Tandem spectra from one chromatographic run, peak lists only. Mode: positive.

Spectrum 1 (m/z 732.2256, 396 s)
# mass,Int.
125.0001,0.024
184.0730,1.000
185.0759,0.121
591.5280,0.033
714.6005,0.024

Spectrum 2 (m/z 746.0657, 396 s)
# mass,Int.
184.0726,0.342
185.0756,0.038
252.2691,0.031
264.2690,0.175
265.2695,0.118
282.2804,0.027
311.2590,0.081
313.2750,0.136
535.5272,0.058
546.5263,0.076
547.5278,0.281
548.5291,0.083
549.4865,0.191
549.5454,0.040
564.5374,0.074
565.5397,0.315
566.5466,0.051
567.5015,0.065
583.5511,0.045
698.4864,0.023
727.5931,1.000
728.5663,0.025
728.6002,0.209
734.5666,0.163
735.5731,0.105

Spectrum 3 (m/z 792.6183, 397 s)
# mass,Int.
184.0729,0.640
365.3070,0.030
526.3310,0.024
605.5494,0.152
606.5539,0.178
607.5583,0.884
651.5363,0.568
734.5718,1.000
790.0614,0.021

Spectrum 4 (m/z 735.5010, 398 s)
# mass,Int.
124.9991,0.042
184.0725,1.000
185.0754,0.316
733.2262,0.065

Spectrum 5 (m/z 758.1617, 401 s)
# mass,Int.
124.9971,0.021
184.0730,1.000
185.0765,0.063
739.6047,0.024
755.6254,0.020

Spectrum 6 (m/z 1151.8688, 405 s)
# mass,Int.
184.0729,0.090
599.4998,0.040
723.4928,0.073
724.4941,0.039
760.5868,0.827
761.5887,0.487
782.5699,1.000
783.5739,0.518
784.5731,0.042
1151.8655,0.683

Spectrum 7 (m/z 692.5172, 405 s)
# mass,Int.
184.0733,0.028
551.4998,1.000
577.5215,0.321

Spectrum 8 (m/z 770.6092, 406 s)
# mass,Int.
184.0734,0.143
250.2523,0.012
262.2519,0.084
560.5403,0.027
572.5414,0.164
574.5593,0.018
590.5524,0.187
608.5623,0.019
627.5360,0.029
628.5394,0.054
629.5424,0.374
752.6072,0.496
770.6046,1.000

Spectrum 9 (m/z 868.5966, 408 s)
# mass,Int.
184.0728,0.021
683.5991,0.524
727.5690,0.562
810.6047,0.207
868.5958,1.000

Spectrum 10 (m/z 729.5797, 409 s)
# mass,Int.
264.2686,0.193
265.2715,0.148
339.2855,0.035
340.2922,0.054
341.2951,0.049
342.2990,0.021
389.2629,0.024
390.2683,0.030
519.5353,0.021
531.5342,0.113
533.5463,0.023
548.5387,0.080
549.5440,0.390
567.5581,0.053
588.5316,0.058
711.5992,1.000

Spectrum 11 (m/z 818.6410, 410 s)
# mass,Int.
184.0722,0.143
633.5805,0.051
677.5475,0.168
760.5862,1.000

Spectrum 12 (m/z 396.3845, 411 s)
# mass,Int.
57.0365,0.023
282.3118,0.340
282.3328,0.019
322.3527,0.040
340.3558,0.165
396.3878,1.000

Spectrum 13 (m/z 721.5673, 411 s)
# mass,Int.
184.0742,0.023
578.5217,0.286
579.5248,0.238
580.5287,1.000
606.5525,0.052

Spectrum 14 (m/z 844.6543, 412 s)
# mass,Int.
184.0725,0.112
659.5932,0.043
703.5642,0.152
786.6033,1.000

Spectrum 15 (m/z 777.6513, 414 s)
# mass,Int.
184.0727,0.412
185.0758,0.050
186.0776,0.023
361.2732,0.119
362.2772,0.125
364.2625,0.027
365.2676,0.018
387.2883,0.184
388.2944,0.257
389.3076,0.036
390.2794,0.091
390.3020,0.045
391.2785,0.089
413.2977,0.038
414.3062,0.070
416.2936,0.086
417.2959,0.068
485.2803,0.023
511.3187,0.027
591.5711,0.022
592.5300,0.020
592.5719,0.175
636.5469,0.327
719.5746,0.046
719.5982,0.022
759.5444,0.032
775.1321,0.022
777.6463,1.000

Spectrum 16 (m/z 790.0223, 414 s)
# mass,Int.
125.0018,0.026
184.0728,0.389
185.0751,0.166
186.0769,0.095
341.3030,0.021
592.5662,0.023
603.5343,0.029
604.5272,0.033
605.5510,1.000
610.5745,0.037
772.6238,0.029
772.6456,0.023

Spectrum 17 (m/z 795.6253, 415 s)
# mass,Int.
184.0718,0.031
652.5383,0.046
653.5482,0.108
654.5532,1.000

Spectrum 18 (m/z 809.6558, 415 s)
# mass,Int.
184.0725,0.266
626.5206,0.018
750.5076,0.021
791.6386,0.012
809.6500,1.000

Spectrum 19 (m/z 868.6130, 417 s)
# mass,Int.
184.0729,0.089
624.6268,0.023
625.6378,0.024
626.6380,0.041
683.5991,0.673
788.6853,0.035
810.6022,1.000
868.6133,0.755

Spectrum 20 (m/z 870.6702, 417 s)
# mass,Int.
184.0725,0.120
685.6033,0.090
769.5493,0.025
812.6161,1.000
870.6622,0.515

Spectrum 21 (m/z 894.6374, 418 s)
# mass,Int.
184.0727,0.088
632.6285,0.031
634.6401,0.064
650.6459,0.066
651.6508,0.043
652.6545,0.120
709.6124,0.221
796.6696,0.043
812.7008,0.024
814.7037,0.124
836.6201,1.000
894.6456,0.583

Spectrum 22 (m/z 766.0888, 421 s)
# mass,Int.
147.1214,0.037
184.0750,0.226
185.0848,0.055
262.2565,0.165
280.3045,0.051
339.2892,0.075
362.2883,0.116
378.2741,0.099
379.2876,0.060
387.2847,0.060
387.3027,0.080
388.2965,0.221
404.3032,0.062
405.3014,0.082
586.5773,0.099
624.5480,0.255
625.5140,1.000
707.4744,0.081
707.5053,0.389
723.5075,0.082
764.1450,0.225
766.0894,0.649

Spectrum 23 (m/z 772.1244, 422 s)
# mass,Int.
124.9967,0.027
184.0720,0.408
185.0781,0.043
282.2818,0.020
328.3198,0.021
339.2898,0.028
341.3107,0.028
574.5561,0.032
592.5701,0.407
610.5765,0.573
627.5118,0.025
627.5403,0.106
628.5361,0.068
629.5262,0.055
629.5555,0.099
630.5509,1.000
631.5551,0.408
709.5313,0.025
737.4899,0.022
746.6324,0.030
754.6398,0.045

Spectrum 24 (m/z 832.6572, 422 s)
# mass,Int.
184.0729,0.127
774.6042,1.000
832.6502,0.459

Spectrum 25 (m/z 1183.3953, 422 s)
# mass,Int.
289.1499,0.140
588.3168,0.098
614.3267,0.063
831.0222,0.074
862.4542,0.045
887.5618,0.049
937.1019,0.165
937.6172,0.055
993.6605,0.095
994.1439,0.044
996.5309,0.064
1050.1925,0.138
1087.3516,0.053
1087.6658,0.097
1087.6912,0.049
1120.3676,0.328
1120.4229,0.044
1120.6932,0.449
1121.0382,0.048
1123.7241,0.115
1124.2400,0.052
1139.6973,0.090
1173.2466,0.118
1173.2823,0.059
1173.7611,0.082
1177.7128,0.079
1178.0464,0.098
1183.3893,1.000

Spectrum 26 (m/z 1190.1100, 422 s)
# mass,Int.
289.1519,0.042
888.5819,0.056
937.6095,0.036
938.1224,0.037
938.6165,0.036
994.1369,0.035
994.6505,0.033
997.5728,0.035
1050.6997,0.034
1051.1854,0.047
1088.3419,0.089
1088.6713,0.031
1121.0344,0.069
1121.3651,0.351
1121.7009,0.178
1124.7471,0.061
1125.2316,0.026
1140.3669,0.031
1140.3918,0.028
1174.2692,0.070
1174.7513,0.034
1174.8054,0.040
1178.3783,0.023
1178.7189,0.124
1179.0652,0.041
1184.0546,0.096
1184.3948,1.000
1184.7296,0.501

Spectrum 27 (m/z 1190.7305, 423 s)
# mass,Int.
190.0840,0.030
289.1507,0.068
615.3160,0.045
716.3759,0.031
738.3524,0.036
889.0544,0.045
994.1682,0.045
995.1647,0.030
1052.2279,0.055
1121.3536,0.035
1121.6810,0.051
1121.7106,0.054
1122.0254,0.153
1122.0549,0.175
1122.3821,0.054
1125.2577,0.032
1125.7123,0.057
1128.0308,0.029
1141.0223,0.048
1141.0414,0.032
1179.0883,0.033
1179.3762,0.061
1184.7253,0.128
1185.0635,1.000
1185.1324,0.044
1185.3916,0.214
1185.4242,0.087
1190.7161,0.417

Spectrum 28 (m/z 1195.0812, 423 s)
# mass,Int.
289.1499,0.048
588.3179,0.028
888.0764,0.031
937.6287,0.032
994.1730,0.032
1050.2026,0.037
1050.6836,0.043
1087.6755,0.051
1088.0104,0.028
1120.6965,0.231
1121.0325,0.164
1123.7375,0.027
1124.2264,0.045
1139.6992,0.040
1140.0558,0.026
1173.7650,0.059
1178.0573,0.049
1178.3835,0.052
1183.3950,0.031
1183.7212,1.000
1184.0573,0.632
1189.3986,0.119
1189.7141,0.032
1189.7490,0.052
1195.0699,0.079

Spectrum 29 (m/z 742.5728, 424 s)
# mass,Int.
250.2543,0.029
252.2691,0.021
264.2679,0.247
278.2816,0.026
544.5447,0.142
546.5609,0.024
562.5554,0.451
580.5670,0.057
601.5281,0.029
627.5310,0.026
683.4980,0.042
724.6093,1.000

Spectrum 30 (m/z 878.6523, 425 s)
# mass,Int.
184.0729,0.172
264.2708,0.112
600.5964,0.050
600.6256,0.051
618.6013,0.071
618.6281,0.140
636.5895,0.021
651.5336,0.045
746.6097,0.059
747.5932,0.076
747.6145,0.129
761.6122,0.023
780.6730,0.990
780.7272,0.039
796.5881,0.038
798.6680,0.091
798.7045,0.101
820.6281,1.000
878.6486,0.808

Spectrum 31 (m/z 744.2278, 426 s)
# mass,Int.
184.0727,0.179
603.5356,1.000

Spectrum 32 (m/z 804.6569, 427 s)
# mass,Int.
184.0731,0.136
619.5653,0.050
663.5778,0.023
703.5569,0.025
746.6054,1.000
804.6547,0.237

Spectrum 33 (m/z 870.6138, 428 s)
# mass,Int.
685.6129,1.000
729.5793,0.025
812.6211,0.142

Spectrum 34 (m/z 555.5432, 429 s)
# mass,Int.
253.2727,0.044
254.2726,0.026
264.2686,0.144
265.2726,0.283
266.2762,0.242
267.2803,0.080
283.2789,0.031
283.2943,0.021
284.2888,0.036
285.2913,0.023
507.5276,0.020
519.5208,0.085
535.5297,0.127
536.5331,0.035
537.5357,1.000
555.5443,0.196

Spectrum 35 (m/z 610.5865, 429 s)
# mass,Int.
59.0632,0.130
252.2682,0.081
264.2687,0.398
282.2802,0.060
562.5568,0.091
574.5543,0.264
575.4929,0.029
592.5654,0.925
610.5878,1.000

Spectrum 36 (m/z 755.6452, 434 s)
# mass,Int.
252.2687,0.038
253.2703,0.034
264.2690,0.346
265.2717,0.243
282.2805,0.031
329.3215,0.026
361.2750,0.029
362.2772,0.109
363.2803,0.105
364.2849,0.050
392.2938,0.042
393.2924,0.053
394.2961,0.047
395.3017,0.032
562.5546,0.038
563.5610,0.119
574.5577,0.157
575.5579,1.000
577.5708,0.188
592.5604,0.060
593.5707,0.356
612.5395,0.026
613.5548,0.054
614.5566,0.674

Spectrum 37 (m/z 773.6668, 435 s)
# mass,Int.
184.0727,0.223
185.0759,0.024
264.2684,0.095
265.2713,0.069
563.5608,0.051
574.5558,0.045
575.5576,0.281
577.5762,0.035
592.5665,0.059
593.5709,0.318
611.5825,0.028
755.6235,1.000

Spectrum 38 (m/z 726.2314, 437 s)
# mass,Int.
95.0820,0.075
97.1069,0.050
265.2583,0.328
307.2313,0.067
335.2469,0.041
335.2643,0.082
337.2788,0.492
339.2859,0.829
339.3225,0.094
363.2826,0.170
388.2624,1.000
390.2747,0.189
390.2933,0.202
392.2892,0.120
563.5358,0.243
579.5450,0.061
585.5027,0.440
585.5260,0.255
585.5477,0.108
585.5567,0.062
682.4833,0.067
683.5419,0.067

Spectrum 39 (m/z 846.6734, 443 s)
# mass,Int.
184.0731,0.109
661.6143,0.971
788.6182,1.000

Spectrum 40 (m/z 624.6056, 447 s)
# mass,Int.
59.0632,0.095
135.1139,0.011
221.0822,0.012
237.2181,0.011
250.2537,0.012
252.2657,0.026
252.2770,0.010
264.2697,0.131
282.2750,0.021
295.0963,0.011
324.3252,0.010
327.2562,0.016
342.3314,0.012
353.2684,0.158
379.2847,0.015
381.2999,0.025
519.4297,0.016
519.4532,0.024
547.4725,0.059
548.5384,0.027
566.5350,0.013
576.5695,0.037
588.5375,0.010
588.5663,0.120
589.5139,0.014
606.5802,0.417
607.5065,0.017
624.6044,1.000

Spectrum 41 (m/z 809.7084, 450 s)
# mass,Int.
262.2538,0.078
263.2568,0.053
264.2693,0.102
265.2728,0.069
599.5945,0.025
610.5933,0.028
611.5972,0.166
613.6160,0.026
628.6048,0.088
629.6079,0.471
647.6190,0.077
791.6608,1.000

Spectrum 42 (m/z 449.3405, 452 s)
# mass,Int.
59.0618,0.451
449.3383,1.000

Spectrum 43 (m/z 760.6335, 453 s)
# mass,Int.
184.0732,1.000
284.2935,0.023
285.3003,0.023
313.2740,0.340
339.2896,0.273
563.5406,0.897
578.5894,0.074
579.5923,0.146
580.5943,0.415
581.5509,0.643
596.6002,0.092
597.6008,0.242
598.6056,0.659
619.5679,0.116
758.1569,0.030

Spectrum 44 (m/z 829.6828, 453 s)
# mass,Int.
167.1537,0.008
184.0725,0.149
185.0768,0.007
262.2541,0.016
602.5897,0.008
605.5549,0.019
607.3803,0.006
614.5895,0.039
616.5999,0.006
632.5992,0.078
647.6328,0.007
648.6177,0.012
649.6414,0.023
650.6169,0.018
666.6339,0.007
666.6592,0.009
667.6312,0.031
681.5905,0.008
794.6519,0.292
811.6881,0.017
812.6584,0.170
822.6481,0.006
829.6741,1.000

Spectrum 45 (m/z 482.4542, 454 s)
# mass,Int.
282.3147,0.052
324.3327,0.016
339.2815,0.033
340.2923,0.044
341.2946,0.143
367.3173,0.011
370.3358,0.260
370.3596,0.026
465.4631,0.042
482.4596,1.000

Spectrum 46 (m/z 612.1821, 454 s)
# mass,Int.
221.0874,0.022
264.2384,0.022
311.2563,0.060
312.2629,0.080
313.2731,0.260
314.2769,0.271
315.2785,0.128
337.2720,0.148
338.2766,0.292
339.2831,0.192
340.2964,0.108
341.2936,0.049
355.0650,0.040
357.0689,0.075
575.4995,0.020
576.5092,0.397
577.5093,1.000
594.5019,0.024
594.5820,0.032
595.5210,0.061
612.1850,0.351

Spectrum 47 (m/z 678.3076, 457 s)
# mass,Int.
184.0735,1.000
291.2359,0.629
563.5441,0.874
580.5240,0.888
580.5461,0.222
580.5648,0.444
648.6252,0.469
661.4256,0.711

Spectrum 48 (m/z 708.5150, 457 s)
# mass,Int.
383.1349,0.012
439.2050,0.034
495.2663,0.144
551.3290,0.168
567.5670,0.030
607.3941,0.249
663.4545,0.550
708.5135,1.000

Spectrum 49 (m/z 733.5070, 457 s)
# mass,Int.
71.0618,0.393
184.0734,0.188
295.3244,0.078
296.3257,0.042
308.3029,0.083
309.3013,0.039
339.2890,0.478
340.2935,1.000
341.2973,0.951
342.2962,0.434
367.3210,0.059
368.3259,0.111
369.3294,0.089
392.2937,0.235
393.2933,0.518
394.2968,0.486
395.3012,0.200
464.3024,0.048
465.3131,0.052
574.5765,0.056
590.5577,0.124
591.5654,0.290
592.5661,0.687
715.5782,0.117
731.1993,0.043

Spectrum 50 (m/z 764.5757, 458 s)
# mass,Int.
102.1287,0.124
184.0739,0.018
185.0768,0.006
262.2533,0.005
439.2068,0.007
495.2668,0.027
551.3328,0.044
579.5400,0.013
607.3916,0.078
663.4536,0.258
764.5756,1.000

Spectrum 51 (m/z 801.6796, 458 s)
# mass,Int.
184.0728,0.201
264.2697,0.048
265.2720,0.033
591.5908,0.026
602.5886,0.027
603.5914,0.160
605.6013,0.024
620.5997,0.032
621.6040,0.219
638.6059,0.015
639.6097,0.112
783.6556,0.529
801.6805,1.000

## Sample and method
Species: Mus musculus
Time: 16 weeks of age
Material: dorsal root ganglia
Treatment: control diet
Strain: C57BL/6
Title: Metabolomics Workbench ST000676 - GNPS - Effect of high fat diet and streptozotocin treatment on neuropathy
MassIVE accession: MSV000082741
